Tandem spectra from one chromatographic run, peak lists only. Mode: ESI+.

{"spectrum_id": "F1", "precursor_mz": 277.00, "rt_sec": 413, "mzs": [260.08, 129.81], "intensities": [100, 35]}

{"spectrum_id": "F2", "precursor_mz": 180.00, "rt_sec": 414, "mzs": [180.02, 179.99, 134.04], "intensities": [100, 60, 52]}

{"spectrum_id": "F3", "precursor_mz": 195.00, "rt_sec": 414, "mzs": [55.91, 72.90, 93.02, 149.01, 78.00], "intensities": [100, 65, 55, 47, 17]}

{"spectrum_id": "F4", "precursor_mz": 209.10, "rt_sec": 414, "mzs": [132.84, 149.84, 160.84, 167.84, 120.90, 164.99, 77.00, 91.01, 71.89, 177.83], "intensities": [100, 89, 26, 24, 18, 16, 15, 8, 7, 6]}

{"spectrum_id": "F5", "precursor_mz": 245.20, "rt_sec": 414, "mzs": [169.98, 123.03, 77.00, 69.04, 113.01, 55.91, 95.04, 81.03, 169.00, 141.02, 115.00], "intensities": [100, 76, 53, 27, 26, 24, 24, 22, 21, 10, 9]}

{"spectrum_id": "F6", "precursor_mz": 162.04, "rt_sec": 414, "mzs": [99.92, 98.91, 84.92, 58.91, 77.00, 162.05, 69.90, 57.90, 55.91, 126.91], "intensities": [100, 75, 46, 35, 26, 25, 25, 19, 15, 11]}

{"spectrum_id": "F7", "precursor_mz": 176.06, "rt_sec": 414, "mzs": [55.90, 99.91, 72.90, 89.90, 56.91, 72.95, 130.00, 103.01, 83.93], "intensities": [100, 47, 45, 44, 39, 30, 20, 12, 11]}

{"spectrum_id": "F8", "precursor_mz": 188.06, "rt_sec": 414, "mzs": [92.00, 118.01, 142.02, 56.91, 93.01, 115.00, 68.02, 187.97], "intensities": [100, 75, 66, 63, 54, 45, 23, 19]}

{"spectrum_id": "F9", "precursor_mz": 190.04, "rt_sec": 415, "mzs": [88.99, 62.99], "intensities": [100, 37]}

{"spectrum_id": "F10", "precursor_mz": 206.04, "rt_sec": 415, "mzs": [72.90, 115.91, 55.91, 112.92], "intensities": [100, 56, 39, 28]}

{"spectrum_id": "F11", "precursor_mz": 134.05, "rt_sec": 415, "mzs": [57.90, 115.91, 74.90, 70.90], "intensities": [100, 17, 14, 13]}

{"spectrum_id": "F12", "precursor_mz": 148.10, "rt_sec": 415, "mzs": [89.90, 72.90, 62.90, 148.02, 71.90], "intensities": [100, 90, 84, 64, 45]}

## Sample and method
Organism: Homo sapiens
Mass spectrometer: ABI Sciex 5600 TripleTOF
This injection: time: 4 weeks on diet; material: serum; treatment: standardized isocaloric diet; method: reversed phase C18 UPLC, ABI Sciex 5600 TripleTOF; diluted factor: 2.5; chromatography: Reversed phase; ACQUITY UPLC BEH C18 (100 x 2.1mm,1.7um)
Title: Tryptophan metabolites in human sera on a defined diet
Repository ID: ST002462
